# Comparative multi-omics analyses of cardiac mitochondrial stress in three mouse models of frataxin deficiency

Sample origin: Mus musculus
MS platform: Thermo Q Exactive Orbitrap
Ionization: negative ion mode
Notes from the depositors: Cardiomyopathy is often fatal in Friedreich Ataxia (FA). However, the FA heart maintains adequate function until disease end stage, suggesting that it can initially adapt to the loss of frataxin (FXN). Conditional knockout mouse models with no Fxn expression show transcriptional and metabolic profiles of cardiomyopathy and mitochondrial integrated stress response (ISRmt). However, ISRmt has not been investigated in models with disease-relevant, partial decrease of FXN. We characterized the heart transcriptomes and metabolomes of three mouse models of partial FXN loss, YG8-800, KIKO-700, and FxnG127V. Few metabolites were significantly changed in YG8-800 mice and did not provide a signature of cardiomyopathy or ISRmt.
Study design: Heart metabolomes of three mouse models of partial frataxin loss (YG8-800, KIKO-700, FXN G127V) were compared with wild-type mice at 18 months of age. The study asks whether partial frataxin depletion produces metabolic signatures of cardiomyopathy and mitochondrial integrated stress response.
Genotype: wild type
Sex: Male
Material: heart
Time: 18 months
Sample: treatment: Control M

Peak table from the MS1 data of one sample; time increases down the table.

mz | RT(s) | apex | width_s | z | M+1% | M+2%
318.931 | 561 | 1.4e4 | 15 | - | - | -
244.985 | 561 | 1.4e4 | 16 | - | - | -
114.031 | 562 | 1.2e5 | 22 | - | - | -
149.045 | 562 | 1.2e5 | 15 | - | - | -
192.088 | 562 | 6.1e4 | 13 | - | - | -
220.032 | 562 | 5.2e4 | 20 | - | - | -
321.042 | 562 | 4.4e4 | 20 | - | - | -
397.029 | 562 | 4.2e4 | 20 | - | - | -
190.072 | 562 | 3.5e4 | 14 | - | - | -
190.026 | 562 | 2.7e4 | 87 | - | - | -
128.018 | 562 | 1.9e4 | 26 | - | - | -
157.025 | 562 | 1.9e4 | 83 | - | - | -
137.967 | 562 | 1.8e4 | 47 | - | - | -
195.041 | 562 | 1.7e4 | 17 | - | - | -
107.025 | 562 | 1.3e4 | 11 | - | - | -
337.062 | 563 | 2.1e4 | 11 | - | - | -
169.025 | 563 | 1.8e4 | 56 | - | - | -
137.940 | 563 | 1.5e4 | 15 | - | - | -
239.040 | 565 | 1.1e5 | 20 | - | - | -
171.066 | 565 | 6.8e4 | 37 | - | - | -
242.014 | 565 | 3.5e4 | 19 | - | - | -
154.993 | 565 | 1.8e4 | 47 | - | - | -
245.043 | 565 | 1.8e4 | 19 | - | - | -
296.998 | 565 | 1.7e4 | 13 | - | - | -
204.000 | 565 | 1.7e4 | 33 | - | - | -
199.097 | 565 | 1.6e4 | 21 | - | - | -
150.001 | 566 | 4.5e4 | 8 | - | - | -
420.144 | 566 | 3.5e4 | 13 | - | - | -
97.004 | 566 | 3.2e4 | 22 | - | - | -
417.571 | 566 | 3.1e4 | 31 | - | - | -
316.116 | 566 | 2.9e4 | 14 | - | - | -
419.063 | 566 | 2.8e4 | 15 | - | - | -
125.900 | 566 | 2.5e4 | 23 | - | - | -
166.054 | 566 | 2.4e4 | 64 | - | - | -
241.093 | 566 | 2.0e4 | 18 | - | - | -
168.033 | 567 | 2.1e4 | 9 | - | - | -
236.992 | 567 | 1.7e4 | 13 | - | - | -
244.067 | 569 | 1.1e5 | 21 | - | - | -
192.103 | 569 | 1.4e4 | 14 | - | - | -
365.031 | 570 | 4.3e4 | 43 | - | - | -
173.056 | 570 | 2.6e4 | 23 | - | - | -
181.009 | 570 | 2.3e4 | 26 | - | - | -
159.041 | 570 | 2.3e4 | 36 | - | - | -
301.980 | 570 | 2.2e4 | 23 | - | - | -
136.015 | 570 | 2.1e4 | 65 | - | - | -
177.048 | 570 | 2.1e4 | 9 | - | - | -
285.026 | 570 | 1.9e4 | 17 | - | - | -
447.034 | 570 | 1.8e4 | 19 | - | - | -
89.003 | 571 | 6.5e4 | 29 | - | - | -
274.962 | 571 | 3.4e4 | 44 | - | - | -
182.075 | 571 | 3.2e4 | 23 | - | - | -
383.114 | 571 | 2.2e4 | 10 | - | - | -
170.082 | 571 | 1.7e4 | 35 | - | - | -
356.964 | 572 | 2.7e4 | 24 | - | - | -
185.056 | 572 | 1.9e4 | 34 | - | - | -
141.011 | 572 | 1.7e4 | 10 | - | - | -
272.062 | 572 | 1.7e4 | 17 | - | - | -
429.050 | 572 | 1.5e4 | 13 | - | - | -
125.061 | 572 | 1.4e4 | 14 | - | - | -
136.891 | 574 | 4.2e4 | 31 | - | - | -
175.072 | 574 | 3.2e4 | 14 | - | - | -
204.087 | 574 | 2.1e4 | 12 | - | - | -
244.985 | 574 | 1.5e4 | 15 | - | - | -
439.584 | 574 | 1.5e4 | 12 | - | - | -
117.929 | 574 | 1.5e4 | 12 | - | - | -
209.066 | 574 | 1.4e4 | 8 | - | - | -
381.009 | 575 | 6.3e4 | 45 | - | - | -
463.012 | 575 | 3.0e4 | 42 | - | - | -
263.033 | 575 | 2.0e4 | 18 | - | - | -
125.900 | 575 | 1.9e4 | 5 | - | - | -
200.056 | 575 | 1.6e4 | 29 | - | - | -
246.981 | 575 | 1.5e4 | 17 | - | - | -
186.040 | 575 | 1.5e4 | 14 | - | - | -
152.996 | 576 | 9.7e4 | 64 | - | - | -
118.969 | 576 | 4.3e4 | 55 | - | - | -
235.953 | 576 | 3.0e4 | 18 | - | - | -
160.061 | 576 | 3.0e4 | 34 | - | - | -
266.006 | 576 | 1.8e4 | 8 | - | - | -
172.958 | 576 | 1.8e4 | 40 | - | - | -
236.077 | 576 | 1.6e4 | 9 | - | - | -
197.056 | 576 | 1.6e4 | 29 | - | - | -
92.034 | 576 | 1.5e4 | 22 | - | - | -
85.004 | 576 | 1.4e4 | 19 | - | - | -
263.012 | 576 | 1.4e4 | 13 | - | - | -
134.895 | 578 | 1.3e5 | 32 | - | - | -
116.928 | 578 | 1.0e5 | 46 | - | - | -
194.906 | 578 | 4.1e4 | 22 | - | - | -
76.012 | 578 | 2.8e4 | 98 | - | - | -
212.060 | 578 | 1.8e4 | 5 | - | - | -
152.071 | 578 | 1.6e4 | 10 | - | - | -
128.030 | 578 | 1.6e4 | 19 | - | - | -
164.038 | 579 | 1.1e5 | 13 | - | - | -
223.020 | 579 | 7.8e4 | 48 | - | - | -
150.001 | 579 | 4.9e4 | 17 | - | - | -
125.900 | 579 | 3.0e4 | 13 | - | - | -
305.023 | 579 | 2.5e4 | 23 | - | - | -
132.868 | 579 | 1.4e4 | 10 | - | - | -
253.093 | 580 | 7.2e4 | 21 | - | - | -
806.130 | 580 | 4.7e4 | 9 | - | - | -
208.934 | 580 | 2.2e4 | 39 | - | - | -
254.061 | 580 | 2.2e4 | 10 | - | - | -
156.001 | 580 | 1.5e4 | 12 | - | - | -
114.936 | 582 | 9.6e4 | 127 | - | - | -
391.571 | 582 | 4.4e4 | 13 | - | - | -
177.048 | 582 | 2.1e4 | 6 | - | - | -
357.078 | 582 | 1.9e4 | 12 | - | - | -
119.039 | 582 | 1.8e4 | 18 | - | - | -
106.041 | 582 | 1.3e4 | 6 | - | - | -
111.045 | 583 | 2.0e4 | 47 | - | - | -
178.972 | 583 | 1.8e4 | 6 | - | - | -
146.082 | 583 | 1.7e4 | 19 | - | - | -
118.030 | 583 | 1.3e4 | 35 | - | - | -
302.073 | 584 | 4.5e4 | 15 | - | - | -
275.054 | 584 | 4.2e4 | 16 | - | - | -
370.068 | 584 | 2.7e4 | 5 | - | - | -
284.267 | 584 | 1.8e4 | 33 | - | - | -
199.134 | 584 | 1.7e4 | 13 | - | - | -
132.038 | 584 | 1.6e4 | 34 | - | - | -
234.062 | 584 | 1.5e4 | 14 | - | - | -
185.045 | 584 | 1.4e4 | 6 | - | - | -
163.061 | 585 | 5.5e4 | 14 | - | - | -
182.009 | 585 | 2.8e4 | 105 | - | - | -
125.900 | 585 | 2.1e4 | 17 | - | - | -
135.056 | 585 | 1.6e4 | 18 | - | - | -
127.999 | 585 | 1.4e4 | 13 | - | - | -
294.069 | 587 | 5.7e4 | 12 | - | - | -
190.018 | 587 | 3.6e4 | 10 | - | - | -
319.091 | 587 | 3.4e4 | 7 | - | - | -
109.008 | 587 | 1.9e4 | 10 | - | - | -
228.030 | 587 | 1.8e4 | 5 | - | - | -
115.023 | 587 | 1.5e4 | 15 | - | - | -
215.039 | 588 | 1.4e5 | 6 | - | - | -
367.105 | 588 | 1.4e5 | 9 | - | - | -
188.021 | 588 | 1.2e5 | 11 | - | - | -
274.177 | 588 | 8.7e4 | 11 | - | - | -
436.164 | 588 | 4.1e4 | 7 | - | - | -
199.170 | 588 | 4.1e4 | 76 | - | - | -
165.067 | 588 | 3.5e4 | 116 | - | - | -
540.216 | 588 | 3.3e4 | 9 | - | - | -
366.108 | 588 | 3.1e4 | 10 | - | - | -
150.042 | 588 | 2.2e4 | 15 | - | - | -
341.149 | 588 | 2.1e4 | 24 | - | - | -
162.056 | 588 | 1.8e4 | 55 | - | - | -
111.028 | 588 | 1.7e4 | 37 | - | - | -
430.147 | 589 | 6.7e4 | 24 | - | - | -
203.103 | 589 | 5.1e4 | 10 | - | - | -
545.253 | 589 | 3.8e4 | 9 | - | - | -
211.083 | 589 | 3.4e4 | 9 | - | - | -
181.062 | 589 | 2.8e4 | 83 | - | - | -
554.210 | 589 | 2.6e4 | 10 | - | - | -
245.043 | 589 | 1.9e4 | 9 | - | - | -
292.072 | 590 | 1.2e5 | 13 | - | - | -
239.115 | 590 | 1.0e5 | 12 | - | - | -
187.097 | 590 | 8.4e4 | 17 | - | - | -
180.030 | 590 | 3.9e4 | 107 | - | - | -
192.051 | 590 | 3.8e4 | 12 | - | - | -
273.120 | 590 | 2.7e4 | 8 | - | - | -
160.040 | 590 | 2.4e4 | 81 | - | - | -
162.077 | 590 | 2.3e4 | 42 | - | - | -
123.045 | 590 | 2.2e4 | 48 | - | - | -
205.025 | 590 | 1.9e4 | 12 | - | - | -
143.054 | 590 | 1.8e4 | 32 | - | - | -
175.025 | 590 | 1.6e4 | 19 | - | - | -
211.039 | 591 | 1.3e5 | 12 | - | - | -
302.101 | 591 | 8.6e4 | 15 | - | - | -
162.041 | 591 | 3.7e4 | 12 | - | - | -
518.233 | 591 | 3.6e4 | 10 | - | - | -
101.035 | 591 | 3.4e4 | 120 | - | - | -
310.115 | 591 | 3.3e4 | 11 | - | - | -
780.372 | 591 | 3.0e4 | 10 | - | - | -
134.036 | 591 | 2.7e4 | 100 | - | - | -
160.025 | 591 | 2.2e4 | 18 | - | - | -
100.012 | 591 | 1.7e4 | 39 | - | - | -
911.441 | 593 | 3.3e4 | 10 | - | - | -
281.092 | 593 | 3.1e4 | 7 | - | - | -
285.083 | 593 | 2.7e4 | 12 | - | - | -
133.041 | 593 | 2.5e4 | 93 | - | - | -
153.055 | 593 | 1.9e4 | 18 | - | - | -
649.303 | 594 | 9.7e4 | 13 | 1 | 32 | -
169.050 | 594 | 3.1e4 | 27 | - | - | -
149.035 | 594 | 2.0e4 | 54 | - | - | -
204.030 | 594 | 1.8e4 | 20 | - | - | -
83.014 | 594 | 1.8e4 | 10 | - | - | -
288.051 | 595 | 1.3e5 | 27 | - | - | -
190.072 | 595 | 1.1e5 | 11 | - | - | -
130.102 | 595 | 1.0e5 | 4 | - | - | -
130.024 | 595 | 1.0e5 | 5 | - | - | -
189.088 | 595 | 8.0e4 | 14 | - | - | -
88.019 | 595 | 7.9e4 | 10 | - | - | -
690.316 | 595 | 6.4e4 | 23 | - | - | -
130.042 | 595 | 6.0e4 | 31 | - | - | -
238.050 | 595 | 4.4e4 | 10 | - | - | -
134.025 | 595 | 4.1e4 | 116 | - | - | -
227.201 | 595 | 3.6e4 | 38 | - | - | -
87.045 | 595 | 3.6e4 | 76 | - | - | -
917.479 | 595 | 3.6e4 | 17 | - | - | -
161.056 | 595 | 3.1e4 | 12 | - | - | -
129.859 | 595 | 3.0e4 | 11 | - | - | -
213.068 | 595 | 2.5e4 | 22 | - | - | -
116.043 | 595 | 2.4e4 | 71 | - | - | -
168.036 | 596 | 1.3e5 | 18 | - | - | -
165.040 | 596 | 9.8e4 | 14 | - | - | -
228.064 | 596 | 7.6e4 | 13 | - | - | -
359.099 | 596 | 6.5e4 | 27 | - | - | -
141.980 | 596 | 5.0e4 | 12 | - | - | -
343.121 | 596 | 4.8e4 | 13 | - | - | -
311.109 | 596 | 3.1e4 | 11 | - | - | -
692.285 | 596 | 2.5e4 | 19 | - | - | -
114.030 | 596 | 2.2e4 | 22 | - | - | -
89.037 | 597 | 1.2e5 | 18 | - | - | -
300.039 | 597 | 9.7e4 | 22 | - | - | -
97.028 | 597 | 4.6e4 | 17 | - | - | -
89.007 | 597 | 4.1e4 | 89 | - | - | -
208.040 | 597 | 4.1e4 | 12 | - | - | -
170.997 | 597 | 2.3e4 | 64 | - | - | -
206.030 | 599 | 1.0e5 | 21 | - | - | -
262.128 | 599 | 6.0e4 | 14 | - | - | -
115.076 | 599 | 5.7e4 | 134 | - | - | -
414.170 | 599 | 5.3e4 | 24 | - | - | -
171.139 | 599 | 3.6e4 | 103 | - | - | -
143.046 | 599 | 3.6e4 | 67 | - | - | -
254.034 | 599 | 3.5e4 | 19 | - | - | -
378.104 | 599 | 2.9e4 | 10 | - | - | -
114.002 | 599 | 2.4e4 | 60 | - | - | -
297.108 | 600 | 1.4e5 | 19 | - | - | -
137.986 | 600 | 1.4e5 | 36 | - | - | -
130.068 | 600 | 1.3e5 | 17 | - | - | -
916.477 | 600 | 1.0e5 | 16 | - | - | -
290.088 | 600 | 5.7e4 | 13 | - | - | -
88.036 | 600 | 5.5e4 | 14 | - | - | -
149.024 | 600 | 5.3e4 | 123 | - | - | -
299.105 | 600 | 5.3e4 | 18 | - | - | -
130.071 | 600 | 5.1e4 | 16 | - | - | -
130.042 | 600 | 5.0e4 | 11 | - | - | -
189.040 | 600 | 3.9e4 | 18 | - | - | -
141.056 | 600 | 3.5e4 | 115 | - | - | -
172.061 | 600 | 3.2e4 | 81 | - | - | -
185.118 | 600 | 2.8e4 | 11 | - | - | -
112.987 | 600 | 2.6e4 | 29 | - | - | -
250.145 | 600 | 2.5e4 | 53 | - | - | -
136.015 | 600 | 2.4e4 | 14 | - | - | -
228.039 | 600 | 2.3e4 | 8 | - | - | -
122.072 | 600 | 2.2e4 | 10 | - | - | -
130.101 | 601 | 1.3e5 | 10 | - | - | -
112.047 | 601 | 1.3e5 | 18 | - | - | -
89.022 | 601 | 1.2e5 | 35 | - | - | -
145.062 | 601 | 1.0e5 | 14 | - | - | -
125.024 | 601 | 8.6e4 | 129 | - | - | -
89.046 | 601 | 7.8e4 | 7 | - | - | -
112.046 | 601 | 5.3e4 | 20 | - | - | -
159.030 | 601 | 4.1e4 | 121 | - | - | -
180.041 | 601 | 3.9e4 | 39 | - | - | -
113.989 | 601 | 3.8e4 | 111 | - | - | -
220.094 | 601 | 3.7e4 | 16 | - | - | -
192.030 | 601 | 3.3e4 | 18 | - | - | -
140.071 | 601 | 3.0e4 | 23 | - | - | -
195.041 | 601 | 2.5e4 | 17 | - | - | -
88.062 | 602 | 1.1e5 | 10 | - | - | -
159.066 | 602 | 1.0e5 | 140 | - | - | -
150.019 | 602 | 7.6e4 | 105 | - | - | -
112.082 | 602 | 7.6e4 | 22 | - | - | -
272.073 | 602 | 6.5e4 | 23 | - | - | -
176.056 | 602 | 5.9e4 | 14 | - | - | -
118.046 | 602 | 5.4e4 | 6 | - | - | -
283.068 | 602 | 5.0e4 | 8 | - | - | -
104.035 | 602 | 4.5e4 | 117 | - | - | -
166.062 | 602 | 3.3e4 | 25 | - | - | -
130.075 | 602 | 3.3e4 | 13 | - | - | -
196.025 | 602 | 3.0e4 | 23 | - | - | -
88.048 | 602 | 2.9e4 | 10 | - | - | -
158.057 | 602 | 2.4e4 | 20 | - | - | -
200.023 | 602 | 2.2e4 | 7 | - | - | -
691.318 | 602 | 1.8e4 | 13 | - | - | -
88.044 | 603 | 7.9e4 | 10 | - | - | -
118.055 | 603 | 6.6e4 | 13 | - | - | -
490.220 | 603 | 5.8e4 | 17 | - | - | -
125.047 | 603 | 5.2e4 | 23 | - | - | -
129.030 | 603 | 3.9e4 | 111 | - | - | -
88.046 | 603 | 3.7e4 | 17 | - | - | -
559.246 | 603 | 3.6e4 | 18 | - | - | -
88.046 | 603 | 3.5e4 | 12 | - | - | -
194.045 | 603 | 3.2e4 | 4 | - | - | -
139.040 | 603 | 3.0e4 | 87 | - | - | -
112.059 | 603 | 2.9e4 | 17 | - | - | -
118.084 | 603 | 2.8e4 | 11 | - | - | -
621.288 | 603 | 2.4e4 | 11 | - | - | -
299.087 | 603 | 2.2e4 | 24 | - | - | -
328.078 | 603 | 2.1e4 | 7 | - | - | -
72.009 | 605 | 1.2e5 | 16 | - | - | -
174.040 | 605 | 6.3e4 | 24 | - | - | -
249.120 | 605 | 5.7e4 | 10 | - | - | -
140.986 | 605 | 5.6e4 | 30 | - | - | -
96.020 | 605 | 3.9e4 | 28 | - | - | -
97.004 | 605 | 2.6e4 | 19 | - | - | -
111.045 | 605 | 2.2e4 | 18 | - | - | -
154.055 | 606 | 8.2e4 | 7 | - | - | -
150.056 | 606 | 4.8e4 | 112 | - | - | -
155.035 | 606 | 4.2e4 | 108 | - | - | -
306.100 | 606 | 3.5e4 | 7 | - | - | -
148.040 | 606 | 3.1e4 | 103 | - | - | -
138.028 | 606 | 2.8e4 | 41 | - | - | -
125.900 | 606 | 2.8e4 | 5 | - | - | -
181.050 | 606 | 2.5e4 | 27 | - | - | -
115.022 | 606 | 2.3e4 | 27 | - | - | -
159.041 | 606 | 2.2e4 | 15 | - | - | -
132.030 | 607 | 1.4e5 | 16 | - | - | -
264.057 | 607 | 5.3e4 | 17 | - | - | -
89.002 | 607 | 5.0e4 | 31 | - | - | -
310.078 | 607 | 4.0e4 | 16 | - | - | -
161.024 | 607 | 3.8e4 | 18 | - | - | -
117.039 | 607 | 3.4e4 | 105 | - | - | -
292.067 | 607 | 3.2e4 | 8 | - | - | -
208.061 | 607 | 2.6e4 | 19 | - | - | -
269.088 | 607 | 2.5e4 | 12 | - | - | -
241.217 | 607 | 2.0e4 | 7 | - | - | -
146.012 | 607 | 1.9e4 | 13 | - | - | -
309.131 | 608 | 1.3e5 | 10 | - | - | -
155.059 | 608 | 1.2e5 | 16 | - | - | -
366.108 | 608 | 7.5e4 | 8 | - | - | -
299.117 | 608 | 6.4e4 | 14 | - | - | -
118.054 | 608 | 5.5e4 | 12 | - | - | -
127.034 | 608 | 5.5e4 | 22 | - | - | -
676.320 | 608 | 4.1e4 | 22 | - | - | -
230.077 | 608 | 3.7e4 | 17 | - | - | -
268.103 | 608 | 3.1e4 | 16 | - | - | -
136.051 | 608 | 3.0e4 | 17 | - | - | -
243.062 | 608 | 2.5e4 | 13 | - | - | -
160.025 | 608 | 2.5e4 | 15 | - | - | -
137.010 | 608 | 2.2e4 | 17 | - | - | -
171.041 | 608 | 2.1e4 | 15 | - | - | -
416.200 | 608 | 2.0e4 | 11 | - | - | -
98.007 | 610 | 1.5e5 | 18 | - | - | -
178.072 | 610 | 1.0e5 | 12 | - | - | -
71.014 | 610 | 9.8e4 | 40 | - | - | -
180.059 | 610 | 5.3e4 | 39 | - | - | -
215.039 | 610 | 4.2e4 | 11 | - | - | -
239.140 | 610 | 3.6e4 | 40 | - | - | -
246.029 | 610 | 3.1e4 | 12 | - | - | -
164.994 | 610 | 3.0e4 | 18 | - | - | -
436.164 | 610 | 3.0e4 | 7 | - | - | -
123.028 | 610 | 2.5e4 | 18 | - | - | -
181.062 | 610 | 2.5e4 | 17 | - | - | -
149.010 | 610 | 2.5e4 | 15 | - | - | -
132.038 | 610 | 2.4e4 | 13 | - | - | -
266.054 | 610 | 1.8e4 | 8 | - | - | -
239.077 | 611 | 1.5e5 | 40 | - | - | -
307.113 | 611 | 1.5e5 | 7 | - | - | -
161.045 | 611 | 1.5e5 | 39 | - | - | -
260.114 | 611 | 1.2e5 | 10 | - | - | -
85.029 | 611 | 7.2e4 | 130 | - | - | -
154.018 | 611 | 6.8e4 | 10 | - | - | -
381.132 | 611 | 6.2e4 | 7 | - | - | -
271.102 | 611 | 5.0e4 | 8 | - | - | -
108.020 | 611 | 4.8e4 | 25 | - | - | -
206.067 | 611 | 4.0e4 | 16 | - | - | -
182.045 | 611 | 3.9e4 | 31 | - | - | -
88.988 | 611 | 3.9e4 | 59 | - | - | -
190.018 | 611 | 3.4e4 | 5 | - | - | -
141.012 | 611 | 2.6e4 | 18 | - | - | -
181.025 | 611 | 2.6e4 | 40 | - | - | -
216.087 | 611 | 2.5e4 | 68 | - | - | -
154.112 | 611 | 2.5e4 | 13 | - | - | -
225.062 | 611 | 2.4e4 | 16 | - | - | -
139.023 | 611 | 2.2e4 | 21 | - | - | -
121.004 | 611 | 1.9e4 | 11 | - | - | -
149.035 | 611 | 1.7e4 | 10 | - | - | -
167.013 | 612 | 1.1e5 | 13 | - | - | -
226.039 | 612 | 1.1e5 | 12 | - | - | -
158.045 | 612 | 7.5e4 | 134 | - | - | -
166.018 | 612 | 5.6e4 | 39 | - | - | -
179.045 | 612 | 5.5e4 | 124 | - | - | -
217.057 | 612 | 5.5e4 | 13 | - | - | -
98.967 | 612 | 4.2e4 | 13 | - | - | -
112.022 | 612 | 3.9e4 | 15 | - | - | -
191.067 | 612 | 3.9e4 | 9 | - | - | -
331.113 | 612 | 3.1e4 | 6 | - | - | -
270.065 | 612 | 2.9e4 | 9 | - | - | -
383.150 | 612 | 2.8e4 | 8 | - | - | -
245.114 | 612 | 2.8e4 | 6 | - | - | -
202.072 | 612 | 2.7e4 | 15 | - | - | -
177.048 | 612 | 2.4e4 | 9 | - | - | -
168.041 | 612 | 2.3e4 | 10 | - | - | -
230.052 | 612 | 2.1e4 | 9 | - | - | -
128.040 | 612 | 1.8e4 | 10 | - | - | -
156.005 | 613 | 1.4e5 | 129 | - | - | -
226.996 | 613 | 1.4e5 | 11 | - | - | -
122.976 | 613 | 1.2e5 | 47 | - | - | -
160.061 | 613 | 8.4e4 | 11 | - | - | -
170.043 | 613 | 7.1e4 | 12 | - | - | -
83.025 | 613 | 5.5e4 | 123 | - | - | -
239.040 | 613 | 5.4e4 | 7 | - | - | -
237.124 | 613 | 5.3e4 | 39 | - | - | -
192.023 | 613 | 4.9e4 | 50 | - | - | -
228.993 | 613 | 4.7e4 | 10 | - | - | -
150.001 | 613 | 4.1e4 | 28 | - | - | -
161.009 | 613 | 4.1e4 | 33 | - | - | -
398.094 | 613 | 3.7e4 | 6 | - | - | -
170.997 | 613 | 2.9e4 | 16 | - | - | -
256.236 | 613 | 2.6e4 | 104 | - | - | -
226.012 | 613 | 2.6e4 | 10 | - | - | -
